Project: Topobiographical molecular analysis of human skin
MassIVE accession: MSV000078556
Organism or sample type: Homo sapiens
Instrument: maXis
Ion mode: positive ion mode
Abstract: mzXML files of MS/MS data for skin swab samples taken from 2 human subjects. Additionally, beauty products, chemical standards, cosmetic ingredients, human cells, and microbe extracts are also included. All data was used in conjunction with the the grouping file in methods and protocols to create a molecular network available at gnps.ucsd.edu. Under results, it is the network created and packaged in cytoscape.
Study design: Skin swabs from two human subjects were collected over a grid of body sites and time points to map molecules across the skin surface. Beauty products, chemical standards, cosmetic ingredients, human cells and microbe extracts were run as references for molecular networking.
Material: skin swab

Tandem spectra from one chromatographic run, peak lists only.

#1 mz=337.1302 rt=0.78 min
M/Z | 118.0663 | 146.0593 | 150.9842 | 153.0457 | 188.0686 | 205.0979 | 217.0648 | 219.0112 | 235.0933 | 237.0269 | 249.1625 | 254.0596 | 261.0792 | 298.1853
RelativeIntensity | 35 | 28 | 27 | 30 | 82 | 100 | 27 | 31 | 31 | 32 | 30 | 32 | 30 | 28

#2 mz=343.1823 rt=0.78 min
M/Z | 105.0328 | 106.0362 | 137.9861 | 140.9995 | 149.0604 | 163.0751 | 164.0803 | 183.0974 | 236.1676 | 304.1562 | 317.0871 | 340.1757 | 340.7039 | 341.2032
RelativeIntensity | 49 | 10 | 7 | 5 | 7 | 100 | 10 | 10 | 5 | 6 | 6 | 6 | 7 | 6

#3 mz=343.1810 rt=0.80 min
M/Z | 105.0174 | 105.0340 | 106.0369 | 163.0386 | 163.0744 | 164.0781 | 183.0998 | 184.1030 | 185.1620 | 249.1592 | 272.1730 | 273.1636 | 340.7082 | 341.2067
RelativeIntensity | 7 | 44 | 7 | 5 | 100 | 20 | 10 | 5 | 5 | 5 | 9 | 8 | 6 | 8

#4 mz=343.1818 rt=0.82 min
M/Z | 90.8848 | 105.0340 | 106.0366 | 110.0706 | 127.9428 | 163.0754 | 164.0789 | 183.0995 | 213.1559 | 233.0891 | 249.1593 | 327.1154 | 340.1926 | 340.6899
RelativeIntensity | 4 | 36 | 6 | 7 | 4 | 100 | 15 | 18 | 6 | 4 | 4 | 4 | 4 | 4

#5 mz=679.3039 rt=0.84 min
M/Z | 128.0463 | 217.0243 | 264.0534 | 269.0685 | 281.0404 | 299.9774 | 337.0156 | 337.1044 | 337.1745 | 338.1064 | 365.1362 | 366.1375 | 477.1977 | 575.7682
RelativeIntensity | 3 | 3 | 3 | 3 | 3 | 3 | 4 | 39 | 3 | 12 | 100 | 16 | 3 | 3

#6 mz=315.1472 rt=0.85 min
M/Z | 91.0536 | 105.0339 | 106.0346 | 127.0404 | 149.0598 | 150.0649 | 151.1091 | 160.0758 | 208.0051 | 247.0518 | 275.0432 | 284.9401 | 294.0361 | 294.7490
RelativeIntensity | 3 | 22 | 6 | 3 | 100 | 17 | 4 | 3 | 4 | 3 | 3 | 3 | 4 | 4

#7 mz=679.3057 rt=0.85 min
M/Z | 151.0676 | 279.0508 | 337.1054 | 338.1053 | 339.1046 | 365.0064 | 365.1350 | 366.1439 | 367.1475 | 476.1905 | 495.6840 | 497.0837 | 498.1703 | 515.3608
RelativeIntensity | 3 | 4 | 50 | 11 | 5 | 4 | 100 | 26 | 6 | 4 | 4 | 3 | 3 | 3

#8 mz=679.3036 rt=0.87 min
M/Z | 149.0607 | 213.1433 | 222.1208 | 301.2872 | 335.2257 | 336.9315 | 337.1053 | 338.1098 | 348.1727 | 365.1352 | 366.1397 | 381.1379 | 475.0986 | 477.2061
RelativeIntensity | 6 | 5 | 5 | 5 | 5 | 4 | 57 | 19 | 5 | 100 | 22 | 5 | 4 | 4

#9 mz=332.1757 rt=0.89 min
M/Z | 105.0337 | 107.0524 | 110.0706 | 115.0590 | 137.0544 | 141.0682 | 146.0563 | 149.0591 | 150.0640 | 159.0912 | 167.1400 | 201.1152 | 260.1649 | 287.0043
RelativeIntensity | 35 | 3 | 8 | 5 | 4 | 3 | 4 | 100 | 15 | 4 | 3 | 3 | 3 | 4

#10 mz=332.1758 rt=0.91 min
M/Z | 105.0341 | 105.0663 | 106.0358 | 147.0671 | 149.0599 | 150.0620 | 151.0626 | 209.1132 | 251.0740 | 254.0409 | 258.0209 | 273.1437 | 299.1065 | 311.1887
RelativeIntensity | 30 | 4 | 10 | 4 | 100 | 11 | 8 | 3 | 4 | 4 | 3 | 4 | 4 | 3

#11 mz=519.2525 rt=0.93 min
M/Z | 115.0526 | 144.0771 | 146.0601 | 147.0624 | 161.0633 | 188.0706 | 205.0956 | 206.1015 | 207.0999 | 233.0982 | 298.7079 | 342.0894 | 413.1534 | 480.2598
RelativeIntensity | 8 | 14 | 27 | 8 | 9 | 50 | 100 | 27 | 10 | 8 | 8 | 9 | 8 | 9

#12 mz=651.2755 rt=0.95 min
M/Z | 110.0706 | 184.0355 | 265.0427 | 314.0925 | 328.1468 | 337.1042 | 338.1081 | 339.1031 | 339.2344 | 410.0877 | 428.1424 | 438.1058 | 486.5500 | 511.8639
RelativeIntensity | 5 | 6 | 6 | 6 | 6 | 100 | 18 | 11 | 6 | 7 | 5 | 5 | 6 | 6

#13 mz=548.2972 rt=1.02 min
M/Z | 118.0685 | 144.0791 | 146.0609 | 147.0661 | 159.0920 | 170.0637 | 188.0701 | 189.0740 | 205.0975 | 206.1004 | 229.1477 | 337.1054 | 338.1094 | 365.1330
RelativeIntensity | 7 | 9 | 36 | 12 | 16 | 10 | 59 | 19 | 100 | 11 | 8 | 16 | 8 | 9

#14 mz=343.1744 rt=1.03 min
M/Z | 97.9995 | 105.0335 | 106.0346 | 123.0430 | 163.0349 | 163.0749 | 164.0786 | 181.0806 | 183.0996 | 184.1056 | 203.0229 | 243.1793 | 309.1578 | 327.2146
RelativeIntensity | 2 | 19 | 2 | 3 | 2 | 100 | 12 | 2 | 8 | 2 | 2 | 2 | 2 | 2

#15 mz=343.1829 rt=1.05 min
M/Z | 97.0649 | 105.0328 | 106.0346 | 156.0788 | 163.0753 | 164.0794 | 165.9879 | 178.9945 | 183.0979 | 197.0681 | 205.0933 | 214.0469 | 258.1069 | 302.0688
RelativeIntensity | 2 | 32 | 4 | 2 | 100 | 9 | 3 | 3 | 21 | 2 | 2 | 2 | 3 | 2

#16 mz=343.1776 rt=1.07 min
M/Z | 105.0333 | 106.0386 | 129.1013 | 162.1603 | 163.0757 | 164.0784 | 165.0805 | 181.0780 | 183.0999 | 184.1003 | 193.0797 | 211.1105 | 286.0015 | 327.0134
RelativeIntensity | 50 | 4 | 4 | 4 | 100 | 12 | 4 | 4 | 20 | 3 | 4 | 3 | 4 | 4

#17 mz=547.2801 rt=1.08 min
M/Z | 118.0653 | 146.0596 | 147.0654 | 184.9240 | 188.0713 | 189.0731 | 205.0970 | 206.1000 | 207.0824 | 231.1755 | 237.0763 | 261.1407 | 337.1035 | 526.9942
RelativeIntensity | 14 | 56 | 16 | 7 | 58 | 19 | 100 | 32 | 7 | 7 | 8 | 8 | 52 | 8

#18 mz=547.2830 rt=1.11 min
M/Z | 118.0625 | 130.0721 | 144.0779 | 146.0596 | 159.0886 | 188.0698 | 205.0972 | 206.1002 | 233.0790 | 337.1050 | 338.1106 | 402.0707 | 518.0402 | 526.9937
RelativeIntensity | 16 | 8 | 13 | 50 | 15 | 89 | 100 | 11 | 21 | 22 | 15 | 9 | 9 | 9

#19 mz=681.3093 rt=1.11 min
M/Z | 116.0720 | 131.8833 | 175.0767 | 181.0805 | 205.1000 | 220.1368 | 302.0467 | 335.1781 | 337.1038 | 338.1104 | 365.1353 | 366.1364 | 431.0680 | 458.5212
RelativeIntensity | 4 | 4 | 4 | 4 | 5 | 4 | 4 | 5 | 50 | 13 | 100 | 39 | 4 | 4

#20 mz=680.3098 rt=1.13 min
M/Z | 145.0560 | 183.0067 | 205.0922 | 287.1424 | 321.1328 | 337.1048 | 338.1096 | 353.1129 | 353.1952 | 365.1363 | 366.1355 | 367.1394 | 431.2416 | 493.0842
RelativeIntensity | 7 | 5 | 5 | 5 | 6 | 54 | 14 | 5 | 5 | 100 | 27 | 12 | 6 | 6

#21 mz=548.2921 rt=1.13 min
M/Z | 87.9221 | 118.0627 | 130.0666 | 132.0805 | 144.0791 | 146.0596 | 147.0671 | 159.0915 | 188.0709 | 205.0965 | 206.1038 | 337.1042 | 338.1066 | 365.1348
RelativeIntensity | 8 | 15 | 9 | 18 | 21 | 36 | 8 | 10 | 100 | 85 | 13 | 29 | 12 | 9

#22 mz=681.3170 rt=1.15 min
M/Z | 141.0918 | 209.0156 | 337.1048 | 337.1687 | 337.2052 | 338.1109 | 365.1350 | 366.1396 | 367.1406 | 460.9471 | 518.0677 | 530.6649 | 545.6590 | 615.4089
RelativeIntensity | 4 | 6 | 54 | 7 | 5 | 18 | 100 | 19 | 10 | 4 | 4 | 5 | 4 | 5

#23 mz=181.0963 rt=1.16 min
M/Z | 95.0540 | 97.9838 | 103.0524 | 113.9626 | 123.0823 | 123.1159 | 125.0604 | 126.9753 | 147.0424 | 151.9608 | 153.0484 | 158.9731 | 159.9692 | 165.0920
RelativeIntensity | 51 | 55 | 55 | 73 | 49 | 49 | 47 | 49 | 98 | 49 | 49 | 47 | 78 | 100

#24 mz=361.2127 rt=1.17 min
M/Z | 105.0356 | 106.0380 | 107.0874 | 135.0392 | 146.0563 | 163.0760 | 164.0807 | 165.0843 | 188.0701 | 205.0945 | 216.0236 | 237.1191 | 262.1183 | 287.0548
RelativeIntensity | 29 | 6 | 3 | 3 | 3 | 100 | 11 | 3 | 5 | 4 | 3 | 3 | 4 | 4

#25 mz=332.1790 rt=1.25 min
M/Z | 104.9990 | 105.0330 | 106.0348 | 146.0995 | 149.0597 | 150.0609 | 185.1673 | 201.0898 | 204.0752 | 209.0068 | 217.0679 | 248.0807 | 291.8647 | 298.9483
RelativeIntensity | 4 | 21 | 4 | 6 | 100 | 11 | 9 | 4 | 6 | 5 | 4 | 6 | 5 | 5

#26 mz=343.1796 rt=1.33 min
M/Z | 96.9905 | 105.0338 | 106.0356 | 110.0748 | 149.0607 | 163.0751 | 164.0776 | 165.0747 | 171.0958 | 181.0860 | 183.0989 | 205.9827 | 270.0018 | 328.1793
RelativeIntensity | 3 | 36 | 4 | 3 | 4 | 100 | 10 | 3 | 4 | 5 | 17 | 4 | 4 | 3

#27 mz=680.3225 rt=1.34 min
M/Z | 105.0358 | 197.0114 | 228.0475 | 281.9709 | 337.1029 | 338.1069 | 352.1461 | 365.1362 | 366.1379 | 367.1362 | 421.9898 | 468.1031 | 591.1609 | 678.0043
RelativeIntensity | 4 | 4 | 5 | 4 | 68 | 20 | 5 | 100 | 29 | 8 | 4 | 5 | 5 | 5

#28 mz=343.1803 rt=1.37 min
M/Z | 105.0335 | 114.0885 | 136.0786 | 149.0606 | 163.0746 | 164.0782 | 181.0458 | 182.0907 | 183.0983 | 184.1014 | 224.0480 | 257.0922 | 265.0135 | 282.0309
RelativeIntensity | 56 | 4 | 4 | 4 | 100 | 16 | 5 | 4 | 17 | 4 | 4 | 4 | 4 | 5

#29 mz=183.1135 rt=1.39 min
M/Z | 97.9703 | 109.0986 | 113.9621 | 123.0801 | 125.9869 | 131.9729 | 138.0291 | 141.9573 | 153.0361 | 159.9683 | 164.0723 | 165.0543 | 165.0853 | 181.0802
RelativeIntensity | 89 | 28 | 41 | 64 | 35 | 27 | 51 | 67 | 28 | 75 | 27 | 35 | 63 | 100

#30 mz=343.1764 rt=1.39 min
M/Z | 105.0332 | 106.0345 | 120.0795 | 137.0824 | 163.0758 | 164.0787 | 165.0834 | 181.0790 | 183.0985 | 200.1071 | 201.1294 | 214.1895 | 285.0742 | 311.1678
RelativeIntensity | 42 | 8 | 4 | 4 | 100 | 17 | 4 | 4 | 24 | 4 | 4 | 4 | 4 | 4

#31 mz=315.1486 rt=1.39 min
M/Z | 105.0329 | 106.0396 | 123.1159 | 130.0518 | 145.0896 | 149.0597 | 150.0636 | 196.0554 | 212.0677 | 249.9853 | 277.2137 | 296.1842 | 313.1349 | 313.1595
RelativeIntensity | 30 | 4 | 6 | 6 | 5 | 100 | 24 | 4 | 5 | 4 | 5 | 5 | 5 | 4

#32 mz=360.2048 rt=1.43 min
M/Z | 105.0333 | 106.0380 | 163.0756 | 163.1518 | 163.8000 | 164.0764 | 165.0798 | 173.0701 | 180.8855 | 211.1048 | 230.1168 | 278.0419 | 296.0817 | 340.1360
RelativeIntensity | 36 | 7 | 100 | 4 | 4 | 11 | 4 | 4 | 4 | 4 | 6 | 4 | 4 | 4

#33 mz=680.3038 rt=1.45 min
M/Z | 244.0670 | 337.1067 | 338.1078 | 339.1077 | 364.9797 | 365.1368 | 366.1393 | 367.1359 | 368.1582 | 462.0577 | 474.6558 | 591.1450 | 603.0378 | 677.1028
RelativeIntensity | 4 | 58 | 10 | 4 | 4 | 100 | 28 | 10 | 4 | 5 | 5 | 4 | 5 | 4

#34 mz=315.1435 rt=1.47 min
M/Z | 104.8545 | 105.0032 | 105.0328 | 105.0745 | 144.0759 | 149.0601 | 150.0649 | 151.0675 | 229.0935 | 255.0655 | 257.1017 | 270.0900 | 313.3072
RelativeIntensity | 6 | 6 | 38 | 6 | 6 | 100 | 30 | 6 | 6 | 6 | 7 | 6 | 10

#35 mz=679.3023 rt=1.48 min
M/Z | 216.9684 | 225.1146 | 237.9618 | 243.1887 | 265.9465 | 312.9800 | 337.1047 | 338.1093 | 365.1356 | 366.1389 | 367.1460 | 470.5710 | 564.0870 | 605.9019
RelativeIntensity | 4 | 3 | 3 | 3 | 4 | 3 | 43 | 24 | 100 | 27 | 5 | 4 | 4 | 4

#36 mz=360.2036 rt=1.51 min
M/Z | 105.0331 | 106.0363 | 159.0611 | 163.0759 | 164.0763 | 177.0950 | 195.0795 | 213.1577 | 217.0856 | 231.1081 | 255.1005 | 282.0644 | 331.0561
RelativeIntensity | 33 | 9 | 3 | 100 | 12 | 4 | 3 | 3 | 3 | 3 | 4 | 4 | 4

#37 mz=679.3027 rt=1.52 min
M/Z | 150.0697 | 211.0701 | 276.0134 | 317.9557 | 334.1454 | 336.9242 | 337.1038 | 338.1067 | 365.1357 | 366.1389 | 367.1497 | 368.1355 | 466.8222 | 474.0798
RelativeIntensity | 3 | 3 | 4 | 3 | 3 | 3 | 41 | 11 | 100 | 31 | 6 | 3 | 3 | 3

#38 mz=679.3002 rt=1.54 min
M/Z | 253.1069 | 291.0848 | 313.2720 | 334.1816 | 337.1035 | 338.1060 | 349.0450 | 365.1357 | 365.2455 | 366.1395 | 379.0486 | 424.2390 | 509.6173 | 544.1551
RelativeIntensity | 4 | 4 | 5 | 4 | 56 | 18 | 3 | 100 | 3 | 25 | 5 | 3 | 4 | 4

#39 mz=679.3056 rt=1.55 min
M/Z | 207.0512 | 219.0203 | 228.0955 | 337.1049 | 337.2817 | 338.1054 | 365.1351 | 366.1370 | 367.1526 | 424.0710 | 451.9927 | 470.2346 | 478.0575 | 553.1616
RelativeIntensity | 2 | 2 | 2 | 40 | 3 | 9 | 100 | 20 | 2 | 2 | 2 | 2 | 2 | 2

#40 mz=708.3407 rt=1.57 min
M/Z | 211.9779 | 289.0828 | 337.1539 | 338.9598 | 365.1354 | 366.1378 | 367.1423 | 395.0692 | 461.5105 | 500.0976 | 501.8821 | 560.5179 | 568.1030 | 643.0309
RelativeIntensity | 5 | 6 | 5 | 5 | 100 | 31 | 12 | 5 | 5 | 5 | 5 | 5 | 5 | 8

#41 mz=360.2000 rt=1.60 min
M/Z | 105.0326 | 145.0631 | 153.0926 | 163.0753 | 164.0779 | 165.0807 | 177.0579 | 204.0780 | 211.0583 | 219.1232 | 252.0831 | 277.1738 | 293.0853 | 303.1499
RelativeIntensity | 42 | 5 | 6 | 100 | 16 | 5 | 5 | 6 | 5 | 5 | 6 | 5 | 5 | 6

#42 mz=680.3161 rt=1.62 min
M/Z | 149.0265 | 292.0107 | 334.1633 | 335.0980 | 335.1817 | 336.9968 | 337.1043 | 338.1064 | 364.8502 | 365.1350 | 366.1376 | 366.2224 | 428.0475 | 525.0870
RelativeIntensity | 3 | 4 | 4 | 3 | 3 | 3 | 53 | 14 | 3 | 100 | 21 | 3 | 4 | 3

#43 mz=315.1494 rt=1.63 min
M/Z | 105.0340 | 106.0325 | 121.0356 | 125.1004 | 133.1009 | 145.0871 | 149.0596 | 150.0640 | 159.0636 | 197.0839 | 200.1043 | 249.1246 | 255.8949 | 270.0410
RelativeIntensity | 34 | 4 | 4 | 4 | 5 | 4 | 100 | 12 | 4 | 4 | 5 | 5 | 4 | 4

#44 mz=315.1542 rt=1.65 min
M/Z | 105.0334 | 106.0387 | 111.9811 | 126.0540 | 129.1058 | 141.0918 | 149.0591 | 150.0631 | 209.0472 | 226.0195 | 246.2367 | 253.0944 | 271.2643 | 272.2804
RelativeIntensity | 33 | 17 | 6 | 6 | 6 | 7 | 100 | 24 | 7 | 6 | 6 | 6 | 6 | 8

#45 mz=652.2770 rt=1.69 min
M/Z | 112.0779 | 194.9713 | 275.0201 | 289.9321 | 332.8747 | 337.1040 | 338.1056 | 339.1060 | 365.1339 | 377.0193 | 383.9962 | 408.4268 | 411.4701 | 553.4986
RelativeIntensity | 6 | 6 | 6 | 6 | 6 | 100 | 22 | 8 | 10 | 5 | 5 | 5 | 6 | 5

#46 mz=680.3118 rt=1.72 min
M/Z | 180.0334 | 269.9854 | 336.9022 | 337.1036 | 338.1089 | 339.1036 | 365.1360 | 366.0667 | 366.1398 | 366.2265 | 367.0907 | 367.1461 | 428.1342 | 658.5409
RelativeIntensity | 4 | 4 | 4 | 45 | 19 | 7 | 100 | 5 | 26 | 4 | 5 | 11 | 4 | 5

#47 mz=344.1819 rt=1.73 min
M/Z | 105.0340 | 106.0375 | 117.0767 | 130.0722 | 131.0878 | 133.0757 | 136.0693 | 163.0752 | 164.0790 | 165.0542 | 169.0139 | 183.0605 | 236.1191 | 250.1582
RelativeIntensity | 33 | 6 | 4 | 4 | 4 | 4 | 5 | 100 | 15 | 4 | 4 | 4 | 4 | 4

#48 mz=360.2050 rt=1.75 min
M/Z | 105.0335 | 142.0309 | 155.0646 | 162.9765 | 163.0751 | 164.0766 | 178.0939 | 179.1755 | 183.1062 | 191.0738 | 250.0928 | 287.1088 | 319.2687 | 327.6573
RelativeIntensity | 23 | 4 | 4 | 4 | 100 | 11 | 4 | 4 | 4 | 4 | 7 | 4 | 4 | 4

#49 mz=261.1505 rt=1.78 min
M/Z | 113.0694 | 143.0696 | 145.0776 | 185.0619 | 188.0712 | 188.1035 | 193.1212 | 204.0526 | 209.1536 | 215.0866 | 218.1004 | 223.0958 | 244.0887 | 259.1141
RelativeIntensity | 65 | 55 | 55 | 70 | 90 | 73 | 55 | 60 | 70 | 60 | 57 | 100 | 68 | 55

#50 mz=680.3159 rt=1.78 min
M/Z | 144.0855 | 145.0752 | 181.0486 | 331.4035 | 332.3887 | 337.1056 | 338.1033 | 365.0139 | 365.1360 | 366.1396 | 383.1434 | 389.1443 | 630.0646 | 672.5949
RelativeIntensity | 5 | 4 | 4 | 5 | 6 | 63 | 14 | 4 | 100 | 23 | 4 | 5 | 4 | 4

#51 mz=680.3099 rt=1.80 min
M/Z | 106.0408 | 337.1056 | 338.1082 | 338.1445 | 339.1140 | 365.1362 | 365.2004 | 366.1390 | 367.1461 | 392.0760 | 399.2499 | 431.1513 | 576.6036 | 678.2897
RelativeIntensity | 5 | 51 | 17 | 4 | 4 | 100 | 4 | 29 | 5 | 4 | 4 | 4 | 4 | 5

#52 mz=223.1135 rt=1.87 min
M/Z | 105.0325 | 111.0448 | 118.0532 | 150.0210 | 151.1408 | 165.0696 | 166.0622 | 173.0466 | 179.1063 | 184.9835 | 204.0611 | 205.0868 | 207.0560 | 207.1005
RelativeIntensity | 93 | 57 | 57 | 62 | 60 | 57 | 57 | 62 | 60 | 57 | 67 | 60 | 100 | 67

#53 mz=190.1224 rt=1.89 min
M/Z | 98.0114 | 105.0705 | 111.0762 | 118.0872 | 133.0161 | 144.1015 | 145.1060 | 146.0592 | 151.0725 | 153.0215 | 154.9666 | 157.0989 | 162.0540 | 167.9751
RelativeIntensity | 8 | 8 | 8 | 15 | 8 | 100 | 24 | 8 | 13 | 8 | 9 | 8 | 9 | 8

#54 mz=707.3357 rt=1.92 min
M/Z | 243.0648 | 243.1051 | 290.0675 | 327.0961 | 331.1177 | 365.1358 | 365.2419 | 366.1411 | 367.1381 | 418.1555 | 435.1357 | 551.7413 | 579.3659 | 610.2803
RelativeIntensity | 4 | 5 | 4 | 4 | 5 | 100 | 4 | 34 | 10 | 4 | 5 | 5 | 5 | 5

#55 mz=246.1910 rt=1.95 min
M/Z | 132.1029 | 151.0787 | 171.0986 | 174.0351 | 183.1088 | 187.0975 | 188.0969 | 199.1803 | 217.1884 | 221.0499 | 229.1131 | 229.9975 | 231.2263 | 236.0766
RelativeIntensity | 29 | 18 | 26 | 16 | 14 | 100 | 23 | 14 | 14 | 19 | 14 | 15 | 14 | 14

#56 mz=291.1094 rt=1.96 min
M/Z | 123.0442 | 124.0493 | 127.0397 | 139.0397 | 140.0423 | 147.0434 | 151.0381 | 165.0547 | 166.0555 | 189.0538 | 202.1261 | 207.0644 | 249.0764 | 273.0798
RelativeIntensity | 47 | 9 | 5 | 100 | 4 | 15 | 5 | 21 | 5 | 7 | 4 | 17 | 4 | 9

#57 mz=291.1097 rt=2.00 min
M/Z | 115.0538 | 123.0439 | 124.0475 | 139.0392 | 140.0445 | 147.0449 | 165.0547 | 169.0506 | 181.0496 | 207.0639 | 208.0695 | 233.0677 | 249.0759 | 273.0757
RelativeIntensity | 4 | 64 | 9 | 100 | 10 | 13 | 39 | 6 | 7 | 16 | 4 | 5 | 8 | 9

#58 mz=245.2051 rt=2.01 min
M/Z | 92.0542 | 125.0627 | 137.1011 | 149.9578 | 156.0317 | 167.1144 | 180.1322 | 185.1161 | 187.0957 | 193.0853 | 207.1444 | 209.0099 | 229.1478 | 232.0765
RelativeIntensity | 41 | 47 | 41 | 41 | 41 | 57 | 61 | 43 | 100 | 43 | 41 | 41 | 43 | 51

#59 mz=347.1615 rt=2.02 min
M/Z | 95.0509 | 111.0478 | 120.0795 | 123.0432 | 125.0593 | 126.0533 | 127.0422 | 153.0548 | 154.0646 | 163.0751 | 165.0788 | 185.0804 | 186.0846 | 234.2715
RelativeIntensity | 9 | 8 | 15 | 13 | 26 | 8 | 10 | 35 | 13 | 12 | 13 | 100 | 30 | 8

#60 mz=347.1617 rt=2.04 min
M/Z | 95.0114 | 105.0366 | 110.0366 | 125.0580 | 139.0389 | 153.0547 | 154.0615 | 170.0580 | 185.0808 | 186.0827 | 227.1796 | 234.1467 | 251.0962 | 286.1294
RelativeIntensity | 14 | 8 | 10 | 11 | 11 | 13 | 22 | 9 | 100 | 18 | 8 | 7 | 10 | 6

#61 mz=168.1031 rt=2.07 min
M/Z | 103.0444 | 109.0634 | 111.0406 | 112.0443 | 125.9826 | 126.0302 | 131.1066 | 134.0315 | 141.0536 | 143.0374 | 149.1163 | 150.1230 | 151.0751 | 159.0662
RelativeIntensity | 12 | 14 | 17 | 12 | 23 | 19 | 30 | 12 | 27 | 13 | 100 | 12 | 39 | 12

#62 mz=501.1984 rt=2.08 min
M/Z | 137.0604 | 178.0702 | 201.1013 | 228.1679 | 254.1205 | 266.1900 | 303.1193 | 373.1215 | 386.1931 | 455.2284 | 459.2758 | 474.9247 | 497.5052 | 499.1547
RelativeIntensity | 71 | 66 | 68 | 66 | 82 | 66 | 100 | 66 | 71 | 68 | 71 | 68 | 76 | 68

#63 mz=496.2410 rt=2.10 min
M/Z | 125.0606 | 133.0494 | 153.0544 | 154.0626 | 170.0588 | 185.0815 | 186.0878 | 209.0803 | 227.0881 | 281.1011 | 299.1122 | 317.1274 | 347.1358 | 469.9813
RelativeIntensity | 18 | 9 | 33 | 11 | 17 | 100 | 15 | 17 | 10 | 17 | 18 | 12 | 10 | 9

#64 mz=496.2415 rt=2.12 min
M/Z | 97.0298 | 133.0484 | 142.9995 | 153.0554 | 182.0629 | 185.0801 | 186.0831 | 209.0820 | 227.0954 | 281.0996 | 293.1030 | 299.1097 | 317.1258 | 432.1346
RelativeIntensity | 8 | 9 | 7 | 15 | 7 | 100 | 14 | 16 | 14 | 10 | 11 | 14 | 8 | 7

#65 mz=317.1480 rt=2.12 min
M/Z | 105.0350 | 123.0455 | 149.0598 | 150.0645 | 159.1142 | 171.0992 | 172.1035 | 187.1076 | 194.0561 | 197.0803 | 209.0807 | 227.0907 | 263.0916 | 281.1001
RelativeIntensity | 29 | 7 | 52 | 11 | 7 | 100 | 8 | 8 | 9 | 15 | 21 | 7 | 11 | 20

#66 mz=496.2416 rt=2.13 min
M/Z | 110.0373 | 125.0585 | 133.0508 | 153.0545 | 170.0565 | 185.0803 | 209.0804 | 227.0900 | 263.0859 | 281.1028 | 299.1096 | 317.1213 | 347.1318 | 394.6983
RelativeIntensity | 10 | 21 | 10 | 29 | 10 | 100 | 26 | 28 | 13 | 13 | 15 | 27 | 16 | 11

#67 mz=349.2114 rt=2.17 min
M/Z | 110.0362 | 111.0457 | 125.0608 | 139.0408 | 153.0550 | 154.0609 | 165.0672 | 170.0583 | 185.0810 | 186.0848 | 207.0801 | 211.0744 | 220.1084 | 347.1796
RelativeIntensity | 10 | 8 | 16 | 15 | 23 | 12 | 5 | 10 | 100 | 10 | 4 | 4 | 4 | 4

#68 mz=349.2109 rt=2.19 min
M/Z | 110.0351 | 125.0596 | 127.0384 | 139.0392 | 153.0550 | 154.0629 | 155.0663 | 170.0577 | 185.0805 | 186.0842 | 187.0878 | 199.0905 | 209.0835 | 211.0774
RelativeIntensity | 3 | 17 | 7 | 9 | 18 | 4 | 3 | 4 | 100 | 13 | 4 | 3 | 4 | 2

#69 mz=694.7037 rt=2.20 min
M/Z | 159.0713 | 242.1191 | 298.1472 | 332.6609 | 508.2566 | 512.2458 | 537.2487 | 564.9330 | 582.7545 | 589.0553 | 682.2877 | 688.8096 | 689.8144 | 691.1709
RelativeIntensity | 91 | 67 | 76 | 62 | 87 | 73 | 100 | 67 | 82 | 69 | 67 | 84 | 87 | 76

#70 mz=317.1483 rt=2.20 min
M/Z | 105.0338 | 149.0602 | 150.0643 | 178.0630 | 185.0813 | 194.0576 | 197.0807 | 205.1248 | 209.0807 | 219.1022 | 227.0902 | 236.0643 | 263.0927 | 281.1000
RelativeIntensity | 96 | 100 | 32 | 17 | 13 | 48 | 23 | 14 | 34 | 13 | 33 | 12 | 21 | 47

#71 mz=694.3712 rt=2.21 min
M/Z | 185.0804 | 228.0928 | 298.1360 | 381.1176 | 507.2734 | 596.1204 | 637.2798 | 664.3333 | 688.8033 | 689.3072 | 691.2164 | 691.8142 | 692.2962 | 692.8253
RelativeIntensity | 73 | 75 | 79 | 100 | 65 | 75 | 79 | 83 | 87 | 94 | 67 | 81 | 83 | 83

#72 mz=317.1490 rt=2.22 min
M/Z | 105.0347 | 149.0598 | 150.0627 | 152.0439 | 167.0278 | 167.0683 | 194.0557 | 197.0789 | 209.0801 | 220.0782 | 227.0879 | 251.0949 | 263.0929 | 281.1021
RelativeIntensity | 18 | 100 | 11 | 10 | 11 | 12 | 26 | 21 | 21 | 11 | 14 | 17 | 10 | 21

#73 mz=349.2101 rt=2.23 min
M/Z | 105.0339 | 110.0360 | 125.0602 | 139.0376 | 151.0959 | 153.0555 | 170.0568 | 185.0811 | 186.0845 | 209.0791 | 211.0740 | 251.0145 | 311.1273 | 328.1184
RelativeIntensity | 6 | 6 | 10 | 11 | 9 | 9 | 7 | 100 | 20 | 6 | 7 | 5 | 8 | 5

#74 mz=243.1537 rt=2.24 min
M/Z | 129.0662 | 129.1021 | 132.1039 | 141.0943 | 167.1067 | 169.1223 | 187.1288 | 197.1277 | 198.1323 | 199.1326 | 209.1144 | 229.1467 | 241.1084 | 241.1413
RelativeIntensity | 17 | 15 | 50 | 8 | 7 | 9 | 6 | 100 | 28 | 7 | 6 | 6 | 13 | 8

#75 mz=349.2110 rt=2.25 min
M/Z | 125.0612 | 129.1006 | 132.1022 | 139.0400 | 153.0565 | 154.0610 | 185.0811 | 186.0837 | 187.0779 | 187.1070 | 188.1133 | 211.0740 | 240.1322 | 316.1256
RelativeIntensity | 20 | 10 | 10 | 15 | 11 | 15 | 100 | 11 | 16 | 10 | 17 | 14 | 8 | 10

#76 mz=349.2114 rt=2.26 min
M/Z | 111.0473 | 125.0578 | 132.1037 | 139.0362 | 153.0538 | 154.0619 | 185.0809 | 186.0868 | 200.1382 | 211.0753 | 212.0811 | 251.1084 | 253.0831 | 311.1238
RelativeIntensity | 12 | 14 | 9 | 9 | 25 | 11 | 100 | 10 | 11 | 19 | 9 | 10 | 9 | 13

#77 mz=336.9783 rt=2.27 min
M/Z | 102.0558 | 115.0453 | 129.1008 | 144.0746 | 175.0699 | 177.0634 | 217.1414 | 242.1606 | 253.2020 | 261.1622 | 311.1749 | 312.0137 | 328.1938 | 335.1636
RelativeIntensity | 69 | 62 | 93 | 62 | 62 | 58 | 67 | 60 | 62 | 100 | 76 | 67 | 64 | 93

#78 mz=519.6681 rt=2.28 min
M/Z | 102.0546 | 129.1024 | 134.0464 | 136.0763 | 143.1159 | 171.1147 | 172.1455 | 186.1240 | 245.0824 | 285.1563 | 337.1128 | 413.2538 | 485.2574 | 517.5186
RelativeIntensity | 61 | 81 | 64 | 60 | 61 | 52 | 57 | 53 | 88 | 77 | 100 | 72 | 52 | 63

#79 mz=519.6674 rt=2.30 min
M/Z | 129.1022 | 205.0835 | 245.0790 | 285.1588 | 286.0387 | 313.6772 | 337.1037 | 356.2286 | 359.1540 | 403.2443 | 452.4245 | 510.6642 | 516.7584 | 517.2521
RelativeIntensity | 100 | 43 | 41 | 45 | 24 | 28 | 68 | 26 | 28 | 28 | 26 | 30 | 33 | 26

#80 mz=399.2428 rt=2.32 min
M/Z | 110.0721 | 111.0752 | 166.0854 | 186.1646 | 213.0921 | 213.1599 | 225.0958 | 272.1302 | 301.1253 | 358.1738 | 359.8439 | 367.1229 | 381.0878 | 394.8544
RelativeIntensity | 100 | 54 | 56 | 57 | 66 | 84 | 75 | 59 | 62 | 66 | 49 | 52 | 51 | 87

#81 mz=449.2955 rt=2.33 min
M/Z | 129.1019 | 149.0851 | 183.1118 | 240.1346 | 261.1144 | 337.6913 | 386.7364 | 413.2387 | 443.8639 | 444.2702 | 447.1371 | 447.2479 | 447.7116 | 447.7595
RelativeIntensity | 100 | 35 | 39 | 37 | 62 | 38 | 59 | 35 | 32 | 39 | 33 | 46 | 36 | 33

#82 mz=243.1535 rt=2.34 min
M/Z | 105.0318 | 129.0642 | 132.1022 | 133.1051 | 141.0644 | 144.1056 | 151.0742 | 153.0903 | 197.1289 | 198.1340 | 207.1391 | 211.1299 | 225.1202 | 241.1394
RelativeIntensity | 10 | 10 | 74 | 12 | 19 | 8 | 10 | 18 | 100 | 15 | 9 | 9 | 10 | 55

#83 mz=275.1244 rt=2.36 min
M/Z | 129.0676 | 130.0639 | 156.0796 | 157.0806 | 159.0897 | 168.0820 | 184.0724 | 202.0877 | 203.0873 | 212.0736 | 214.0907 | 229.0905 | 231.1113 | 243.1311
RelativeIntensity | 20 | 23 | 14 | 15 | 12 | 19 | 14 | 100 | 14 | 15 | 13 | 14 | 14 | 11

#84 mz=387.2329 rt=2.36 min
M/Z | 95.0853 | 110.0712 | 113.0589 | 131.0702 | 133.0865 | 150.0949 | 163.1128 | 177.1125 | 178.1173 | 207.1387 | 221.1360 | 265.1637 | 371.2263 | 372.2318
RelativeIntensity | 11 | 10 | 8 | 9 | 27 | 10 | 13 | 25 | 11 | 48 | 10 | 7 | 100 | 11

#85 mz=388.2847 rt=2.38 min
M/Z | 113.0605 | 133.0861 | 149.0964 | 177.1124 | 178.1142 | 189.1252 | 207.1371 | 208.1422 | 221.1395 | 247.1339 | 265.1649 | 371.2282 | 372.2317 | 373.2235
RelativeIntensity | 7 | 34 | 9 | 22 | 9 | 9 | 51 | 8 | 12 | 8 | 8 | 100 | 14 | 7

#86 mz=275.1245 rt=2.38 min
M/Z | 128.0633 | 129.0737 | 158.1173 | 159.0936 | 168.0796 | 183.0939 | 184.0770 | 188.0697 | 202.0870 | 203.0919 | 223.1347 | 240.0658 | 241.1075 | 258.0756
RelativeIntensity | 11 | 15 | 12 | 24 | 12 | 14 | 14 | 14 | 100 | 16 | 13 | 12 | 15 | 29

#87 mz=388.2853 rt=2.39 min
M/Z | 113.0594 | 133.0854 | 134.0442 | 149.0954 | 177.1121 | 178.1142 | 207.1380 | 208.1407 | 209.1488 | 221.1390 | 247.1276 | 327.1996 | 371.2279 | 372.2282
RelativeIntensity | 10 | 43 | 24 | 13 | 35 | 8 | 90 | 19 | 8 | 10 | 8 | 9 | 100 | 22

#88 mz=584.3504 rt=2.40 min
M/Z | 110.0720 | 129.1022 | 241.1401 | 253.0941 | 272.1230 | 298.1466 | 323.1407 | 337.1015 | 365.1378 | 402.7069 | 411.1838 | 458.2282 | 480.2317 | 577.2700
RelativeIntensity | 63 | 100 | 71 | 61 | 70 | 83 | 61 | 83 | 83 | 59 | 61 | 61 | 90 | 64

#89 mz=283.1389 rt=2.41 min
M/Z | 101.0620 | 153.0977 | 162.0793 | 163.0840 | 164.9777 | 176.0779 | 177.1560 | 232.1400 | 247.1236 | 251.1813 | 255.0434 | 263.1035 | 265.1411 | 281.1389
RelativeIntensity | 20 | 20 | 19 | 18 | 18 | 18 | 18 | 18 | 19 | 19 | 23 | 18 | 51 | 100

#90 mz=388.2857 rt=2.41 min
M/Z | 133.0863 | 134.0880 | 161.1319 | 177.1127 | 178.1172 | 189.1256 | 207.1374 | 221.1396 | 265.1644 | 283.1773 | 327.2014 | 328.2046 | 371.2285 | 372.2301
RelativeIntensity | 39 | 5 | 5 | 25 | 8 | 6 | 18 | 13 | 7 | 5 | 7 | 4 | 100 | 20

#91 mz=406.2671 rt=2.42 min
M/Z | 102.0558 | 129.0636 | 129.1023 | 147.0763 | 169.1336 | 173.1281 | 175.0713 | 215.1408 | 270.1407 | 285.1528 | 348.2186 | 400.2305 | 400.8984 | 401.2407
RelativeIntensity | 25 | 25 | 97 | 76 | 25 | 36 | 100 | 29 | 24 | 26 | 25 | 72 | 27 | 26
